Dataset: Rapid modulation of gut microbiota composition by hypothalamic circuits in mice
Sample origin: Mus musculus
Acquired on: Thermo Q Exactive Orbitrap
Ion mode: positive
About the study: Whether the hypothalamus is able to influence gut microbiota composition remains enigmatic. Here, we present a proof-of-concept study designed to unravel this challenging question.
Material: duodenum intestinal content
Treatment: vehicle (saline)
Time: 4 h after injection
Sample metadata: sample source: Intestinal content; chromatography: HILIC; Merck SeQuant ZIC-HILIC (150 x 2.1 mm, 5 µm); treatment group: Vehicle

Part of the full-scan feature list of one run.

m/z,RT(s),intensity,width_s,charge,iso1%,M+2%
115.0866,62,2.5e5,14,-,-,-
245.1492,62,2.4e5,10,-,-,-
277.1545,62,2.3e5,10,-,-,-
480.2784,62,1.9e5,14,-,-,-
144.0655,62,1.9e5,14,-,-,-
170.1175,62,1.6e5,56,-,-,-
208.1331,62,1.6e5,24,-,-,-
360.2121,62,1.4e5,10,-,-,-
101.0709,62,1.2e5,89,-,-,-
186.1488,62,1.1e5,20,-,-,-
335.1966,62,9.0e4,14,-,-,-
348.3105,62,5.5e4,24,-,-,-
385.2443,66,1.7e5,10,-,-,-
201.1233,69,1.6e6,17,1,8,-
215.1389,69,1.2e6,17,-,-,-
136.1121,69,4.0e5,10,-,-,-
144.1019,69,3.7e5,20,-,-,-
217.1181,72,5.8e5,14,-,-,-
150.0913,72,1.6e5,14,-,-,-
130.0612,72,1.1e5,14,-,-,-
192.1746,72,1.1e5,14,-,-,-
166.1225,72,7.0e4,13,-,-,-
156.1019,72,6.7e4,43,-,-,-
167.1178,72,5.5e4,14,-,-,-
170.0963,72,4.8e4,14,-,-,-
533.3253,76,1.4e6,17,1,26,-
88.0393,76,8.4e5,23,-,-,-
71.0605,76,2.8e5,10,-,-,-
123.0852,76,2.4e5,17,-,-,-
373.2579,76,1.9e5,17,-,-,-
371.2423,76,1.7e5,17,-,-,-
516.2991,76,1.7e5,56,-,-,-
638.3460,76,1.5e5,10,-,-,-
206.1022,76,1.5e5,14,-,-,-
108.0808,76,8.1e4,20,-,-,-
111.0917,76,7.7e4,17,-,-,-
116.1071,76,5.9e4,20,-,-,-
130.1225,76,5.1e4,26,-,-,-
151.0865,76,4.0e4,17,-,-,-
181.0970,76,3.9e4,20,-,-,-
158.0963,79,1.0e6,13,-,-,-
228.1592,79,3.4e5,13,-,-,-
180.1017,79,3.1e5,13,-,-,-
268.1539,79,2.9e5,13,-,-,-
123.0178,79,2.6e5,13,-,-,-
79.0413,79,1.8e5,23,-,-,-
196.0967,79,1.8e5,23,-,-,-
353.2317,79,1.7e5,13,-,-,-
144.0807,79,1.4e5,23,-,-,-
154.0862,79,9.2e4,27,-,-,-
261.1264,82,1.9e6,10,1,11,5
242.1383,82,1.3e6,13,-,-,-
358.2329,82,9.6e5,20,-,-,-
245.0952,82,6.2e5,33,-,-,-
230.1385,82,4.7e5,17,-,-,-
60.0810,82,3.5e5,138,-,-,-
79.9897,82,2.1e5,17,-,-,-
174.1124,82,2.0e5,17,-,-,-
222.1335,82,1.8e5,10,-,-,-
339.2522,82,1.6e5,10,-,-,-
502.4978,82,7.3e4,33,-,-,-
172.0966,82,7.0e4,13,-,-,-
123.0995,82,6.6e4,82,-,-,-
237.1482,82,4.3e4,13,-,-,-
109.0716,82,3.5e4,20,-,-,-
140.1069,86,1.8e6,16,-,-,-
130.1590,86,1.5e6,115,-,-,-
212.1490,86,1.2e6,16,-,-,-
151.0964,86,1.0e6,16,-,-,-
563.2648,86,9.2e5,13,-,-,-
168.1229,86,6.9e5,33,-,-,-
64.0160,86,3.8e5,17,-,-,-
346.1784,86,3.6e5,16,-,-,-
258.1697,86,3.4e5,20,-,-,-
67.0418,86,3.3e5,122,-,-,-
105.0423,86,3.0e5,17,-,-,-
186.1123,86,2.5e5,10,-,-,-
214.1072,86,2.4e5,10,-,-,-
167.0814,86,6.3e4,52,-,-,-
245.1493,89,1.4e6,16,-,-,-
482.3470,89,1.3e6,10,-,-,-
360.1946,89,1.2e6,13,-,-,-
256.1751,89,1.2e6,13,-,-,-
279.1371,89,1.2e6,13,-,-,-
149.0743,89,1.1e6,10,-,-,-
332.1632,89,8.8e5,16,-,-,-
239.1485,89,8.6e5,16,-,-,-
300.2013,89,7.4e5,13,-,-,-
160.0967,89,5.4e5,16,-,-,-
273.1805,89,4.4e5,10,1,16,-
212.1280,89,3.8e5,10,-,-,-
358.1787,89,3.2e5,16,-,-,-
424.3051,89,3.0e5,26,-,-,-
146.0812,89,2.2e5,16,-,-,-
142.0862,89,9.9e4,72,-,-,-
325.1753,89,5.2e4,16,-,-,-
372.2923,92,1.8e6,16,-,-,-
328.2225,92,1.2e6,13,1,17,-
372.2487,92,1.1e6,16,-,-,-
356.2536,92,1.1e6,13,-,-,-
344.2274,92,1.0e6,13,-,-,-
80.0492,92,9.1e5,13,-,-,-
376.1892,92,8.2e5,10,-,-,-
132.0655,92,8.0e5,10,-,-,-
215.1389,92,7.0e5,13,-,-,-
164.0817,92,6.7e5,13,-,-,-
330.2454,92,6.4e5,10,-,-,-
401.2386,92,5.7e5,16,-,-,-
231.1336,92,5.0e5,13,-,-,-
390.2045,92,4.5e5,16,-,-,-
443.2862,92,4.4e5,13,-,-,-
112.0757,92,4.4e5,13,-,-,-
243.1699,92,4.2e5,26,-,-,-
376.2226,92,3.6e5,20,-,-,-
441.3066,92,3.5e5,13,-,-,-
146.0598,92,3.1e5,13,-,-,-
316.1861,92,2.8e5,20,-,-,-
115.0501,92,2.4e5,13,-,-,-
498.3785,92,2.0e5,16,-,-,-
96.0443,92,1.8e5,20,-,-,-
370.2326,92,1.3e5,23,-,-,-
89.0709,92,1.3e5,16,-,-,-
112.0869,92,9.6e4,43,-,-,-
517.3021,92,9.2e4,46,-,-,-
204.1230,92,8.1e4,23,-,-,-
217.1181,95,7.4e5,13,-,-,-
325.2118,95,4.6e5,13,-,-,-
169.0970,95,2.7e5,20,-,-,-
207.0599,95,1.6e5,13,-,-,-
385.2440,99,1.8e6,13,1,17,-
246.1520,99,8.2e5,19,-,-,-
302.1706,99,8.0e5,10,-,-,-
388.2537,99,7.0e5,13,1,21,-
406.2329,99,5.9e5,16,-,-,-
152.1069,99,4.6e5,16,-,-,-
208.0637,99,3.8e5,10,-,-,-
401.1850,99,2.8e5,13,-,-,-
340.2227,99,2.8e5,13,-,-,-
229.1544,99,2.0e5,23,-,-,-
126.0913,99,1.4e5,43,-,-,-
802.6753,99,1.4e5,13,-,-,-
350.1706,99,1.3e5,23,-,-,-
427.2912,102,1.8e6,13,1,20,-
139.0502,102,1.7e6,10,-,-,-
256.1024,102,1.4e6,10,-,-,-
340.0844,102,1.2e6,13,-,-,-
718.5808,102,8.6e5,10,-,-,-
357.1110,102,7.1e5,13,-,-,-
82.0481,102,6.6e5,148,-,-,-
193.1587,102,3.9e5,13,-,-,-
373.2214,102,2.4e5,16,-,-,-
198.1124,102,2.3e5,13,-,-,-
445.2650,102,2.3e5,10,-,-,-
202.1073,102,2.0e5,13,-,-,-
135.1167,102,1.1e5,23,-,-,-
232.1367,102,7.8e4,16,-,-,-
502.4978,102,5.9e4,186,-,-,-
108.0808,102,4.0e4,26,-,-,-
417.2160,105,1.1e6,10,-,-,-
542.3543,105,9.0e5,16,-,-,-
472.2762,105,7.3e5,13,-,-,-
484.3629,105,6.0e5,16,1,31,-
489.3037,105,5.8e5,13,-,-,-
479.2496,105,4.3e5,16,-,-,-
415.2546,105,4.2e5,33,1,21,-
227.1751,105,3.5e5,13,-,-,-
484.3124,105,3.4e5,10,-,-,-
348.1581,105,3.1e5,16,-,-,-
363.2116,105,3.1e5,19,-,-,-
320.1601,105,2.0e5,16,-,-,-
411.2599,105,7.6e4,36,-,-,-
346.1967,108,1.9e6,13,-,-,-
432.2799,108,3.8e5,16,-,-,-
290.1165,108,2.2e5,13,-,-,-
261.1442,112,1.2e6,23,-,-,-
154.0498,112,1.2e6,13,-,-,-
464.3002,112,1.1e6,13,-,-,-
533.3254,112,1.1e6,36,-,-,-
178.0895,112,8.6e5,13,-,-,-
376.1532,112,7.2e5,13,1,18,-
227.1388,112,6.9e5,13,-,-,-
245.1494,112,6.6e5,13,-,-,-
247.1286,112,5.2e5,10,-,-,-
184.0968,112,3.6e5,13,-,-,-
326.2069,112,3.3e5,13,-,-,-
154.0621,112,3.0e5,13,-,-,-
127.0866,112,2.9e5,26,-,-,-
473.2967,112,2.5e5,13,-,-,-
316.1320,112,2.4e5,16,-,-,-
272.1312,112,2.3e5,13,-,-,-
477.2369,112,1.8e5,10,-,-,-
512.3433,112,1.3e5,13,-,-,-
102.0549,112,1.2e5,68,-,-,-
356.2172,112,1.1e5,16,-,-,-
390.1689,112,1.1e5,23,-,-,-
243.1337,112,9.4e4,13,-,-,-
81.0423,112,9.2e4,62,-,-,-
314.1706,112,8.3e4,23,-,-,-
287.1599,112,6.6e4,36,-,-,-
162.1124,112,4.6e4,23,-,-,-
83.0673,112,4.6e4,39,-,-,-
535.3300,112,4.5e4,42,-,-,-
137.0709,112,4.1e4,75,-,-,-
330.2020,115,1.8e6,13,1,17,-
208.0637,115,1.1e6,10,-,-,-
291.1547,115,9.8e5,10,-,-,-
403.2005,115,9.1e5,10,-,-,-
316.1863,115,8.0e5,10,1,17,-
176.0375,115,7.3e5,13,-,-,-
286.1758,115,7.1e5,13,-,-,-
114.0550,115,6.4e5,10,-,-,-
390.2351,115,4.7e5,13,-,-,-
234.1850,115,3.5e5,16,-,-,-
470.2963,115,3.3e5,13,-,-,-
190.0532,115,3.2e5,13,-,-,-
224.0764,115,3.0e5,13,-,-,-
377.2271,115,2.9e5,23,-,-,-
358.1966,115,2.7e5,16,-,-,-
472.2221,115,2.7e5,26,-,-,-
290.1417,115,2.7e5,20,-,-,-
436.2539,115,2.6e5,10,-,-,-
360.2122,115,2.5e5,16,-,-,-
185.0920,115,2.3e5,13,-,-,-
277.1211,115,2.0e5,13,-,-,-
230.1021,115,1.7e5,13,-,-,-
431.2317,115,1.6e5,13,-,-,-
433.2111,115,1.6e5,20,-,-,-
459.2808,115,1.5e5,23,-,-,-
218.1210,115,1.5e5,23,-,-,-
463.2218,115,1.4e5,16,-,-,-
204.0689,115,1.1e5,20,-,-,-
284.1603,115,1.1e5,10,-,-,-
500.3069,115,1.0e5,16,-,-,-
214.1071,115,8.6e4,20,-,-,-
372.2124,115,8.5e4,26,-,-,-
246.0969,115,8.5e4,16,-,-,-
457.2651,115,8.5e4,16,-,-,-
515.2865,115,7.1e4,36,-,-,-
314.2070,118,1.5e6,13,-,-,-
156.1018,118,1.2e6,10,1,17,-
176.0739,118,6.1e5,13,-,-,-
88.0757,118,3.5e5,92,-,-,-
476.3060,118,2.6e5,13,-,-,-
259.1649,118,2.3e5,16,-,-,-
413.2391,118,2.0e5,13,-,-,-
528.3387,118,1.8e5,16,-,-,-
501.3353,118,1.7e5,13,-,-,-
141.1134,118,1.4e5,52,-,-,-
195.1743,118,1.3e5,16,-,-,-
166.1226,118,1.2e5,20,-,-,-
419.1951,118,6.6e4,26,-,-,-
97.0760,118,3.6e4,33,-,-,-
417.2338,121,7.6e5,13,-,-,-
344.2176,121,4.5e5,13,-,-,-
172.0967,121,2.7e5,13,-,-,-
173.1284,121,1.9e5,13,-,-,-
328.1863,121,1.7e5,29,-,-,-
229.1181,121,1.6e5,16,-,-,-
526.2686,121,1.5e5,13,-,-,-
555.3492,121,1.2e5,16,-,-,-
340.1862,121,5.9e4,13,-,-,-
182.1176,121,4.3e4,13,-,-,-
497.3583,125,1.7e6,13,1,32,-
298.0965,125,1.5e6,10,-,-,-
480.3314,125,8.6e5,13,1,29,-
425.2390,125,8.6e5,13,1,19,-
844.6863,125,8.4e5,13,1,55,21
332.1633,125,5.5e5,16,-,-,-
669.4149,125,5.1e5,16,1,37,-
190.1073,125,4.5e5,26,-,-,-
185.1284,125,4.3e5,13,-,-,-
123.0854,125,3.4e5,20,-,-,-
466.3159,125,2.7e5,13,-,-,-
334.1427,125,2.7e5,13,-,-,-
155.1178,125,2.6e5,42,-,-,-
213.1232,125,2.4e5,20,-,-,-
816.6553,125,2.0e5,13,-,-,-
360.1582,125,2.0e5,10,-,-,-
483.3430,125,2.0e5,13,-,-,-
399.2235,125,1.4e5,16,-,-,-
224.1280,125,9.0e4,23,-,-,-
168.1018,125,7.4e4,16,-,-,-
263.1059,125,7.3e4,26,-,-,-
832.6861,125,6.2e4,20,-,-,-
196.0968,125,4.5e4,52,-,-,-
140.0706,125,4.0e4,59,-,-,-
114.0700,125,3.6e4,46,-,-,-
408.2926,128,1.2e6,16,-,-,-
551.2853,128,1.0e6,13,-,-,-
183.1127,128,9.5e5,13,-,-,-
461.2714,128,9.1e5,13,-,-,-
164.0738,128,5.4e5,10,-,-,-
403.2005,128,5.0e5,13,-,-,-
595.3803,128,4.6e5,13,-,-,-
342.2018,128,2.8e5,16,-,-,-
818.6705,128,2.4e5,20,1,42,-
790.6395,128,1.9e5,16,-,-,-
455.2858,128,1.7e5,16,-,-,-
441.2703,128,1.6e5,20,-,-,-
141.0038,128,1.1e5,13,-,-,-
142.1226,128,5.3e4,115,-,-,-
178.1225,128,4.7e4,72,-,-,-
130.1087,128,3.9e4,69,-,-,-
166.0975,128,3.6e4,39,-,-,-
291.1005,131,8.0e5,13,-,-,-
884.5427,131,5.1e5,13,1,58,27
278.2111,131,3.7e5,13,-,-,-
402.1687,131,2.9e5,10,-,-,-
169.0970,131,2.7e5,13,-,-,-
139.1117,131,2.4e5,13,-,-,-
364.1862,131,2.1e5,26,-,-,-
762.6079,131,2.0e5,16,-,-,-
389.1848,131,1.9e5,16,-,-,-
520.3326,131,1.7e5,16,-,-,-
288.1439,131,1.5e5,13,-,-,-
502.2866,131,7.3e4,20,-,-,-
158.0811,131,6.4e4,29,-,-,-
300.2893,131,4.3e4,56,-,-,-
274.1394,135,1.7e6,13,1,10,6
72.0808,135,6.1e5,26,1,5,-
526.3232,135,5.3e5,13,-,-,-
597.3058,135,5.2e5,20,1,32,-
60.0447,135,4.1e5,92,-,-,-
447.2597,135,2.4e5,10,-,-,-
288.1549,135,7.9e4,16,-,-,-
246.0972,135,6.5e4,36,-,-,-
521.5117,135,5.8e4,43,-,-,-
153.1022,135,4.3e4,20,-,-,-
124.0869,135,4.0e4,66,-,-,-
136.0756,135,3.9e4,26,-,-,-
144.0806,135,3.5e4,52,-,-,-
74.0964,138,8.8e5,125,-,-,-
141.1021,138,5.9e5,16,-,-,-
320.1269,138,5.8e5,10,-,-,-
108.0681,138,5.6e5,304,-,-,-
332.1810,138,5.2e5,20,1,12,-
361.1963,138,4.3e5,16,-,-,-
226.1183,138,3.1e5,13,-,-,-
329.1524,138,2.7e5,13,-,-,-
250.0930,138,1.9e5,10,-,-,-
146.0269,138,1.7e5,49,-,-,-
158.0963,138,1.0e5,39,-,-,-
344.1810,138,9.2e4,23,-,-,-
148.0968,138,7.3e4,49,-,-,-
117.0739,138,7.1e4,128,-,-,-
477.2358,138,7.1e4,13,-,-,-
287.1790,138,5.0e4,20,-,-,-
95.0633,138,4.9e4,36,-,-,-
400.3204,138,4.6e4,53,-,-,-
181.0719,138,4.4e4,180,-,-,-
357.2127,141,1.2e6,26,1,15,-
836.5424,141,1.1e6,16,1,46,-
435.1902,141,7.4e5,13,-,-,-
427.2547,141,7.2e5,16,1,20,-
217.1181,141,7.0e5,16,-,-,-
496.3119,141,6.6e5,16,1,26,-
340.2301,141,5.8e5,13,-,-,-
330.2018,141,3.8e5,16,-,-,-
261.1441,141,2.9e5,13,-,-,-
188.1392,141,1.8e5,13,-,-,-
171.1127,141,1.6e5,13,-,-,-
366.1754,141,1.4e5,13,-,-,-
394.1967,141,1.2e5,13,-,-,-
282.1190,141,1.2e5,13,-,-,-
126.0912,141,1.1e5,20,-,-,-
443.2310,141,7.8e4,13,-,-,-
385.2720,141,6.6e4,20,-,-,-
120.1019,141,4.6e4,59,-,-,-
117.1022,141,3.6e4,62,-,-,-
390.3206,141,3.6e4,16,-,-,-
258.1445,144,5.9e5,16,-,-,-
445.2651,144,4.3e5,16,-,-,-
358.1969,144,2.4e5,10,-,-,-
484.2761,144,2.4e5,13,-,-,-
392.1911,144,2.1e5,13,-,-,-
248.1139,144,1.9e5,13,-,-,-
482.3290,144,1.7e5,23,-,-,-
457.2655,144,1.5e5,20,-,-,-
812.5423,144,1.2e5,13,-,-,-
431.2496,144,1.2e5,39,-,-,-
583.2903,144,1.1e5,20,-,-,-
514.3222,144,1.1e5,56,-,-,-
448.2533,144,8.8e4,16,-,-,-
176.0917,144,8.7e4,20,-,-,-
450.2694,144,8.0e4,23,-,-,-
234.0792,144,7.9e4,16,-,-,-
264.1435,144,7.8e4,10,-,-,-
814.5562,144,5.5e4,13,-,-,-
216.1229,144,3.4e4,20,-,-,-
359.1919,148,1.0e6,13,1,17,-
399.2597,148,8.7e5,16,1,20,-
376.2185,148,3.1e5,13,-,-,-
486.2920,148,2.9e5,13,-,-,-
405.1684,148,2.7e5,10,-,-,-
442.2654,148,2.7e5,26,1,19,-
87.0634,148,2.1e5,23,-,-,-
180.0879,148,1.4e5,13,-,-,-
418.2256,148,1.0e5,13,-,-,-
463.2213,148,6.7e4,16,-,-,-
123.0854,151,7.9e5,13,-,-,-
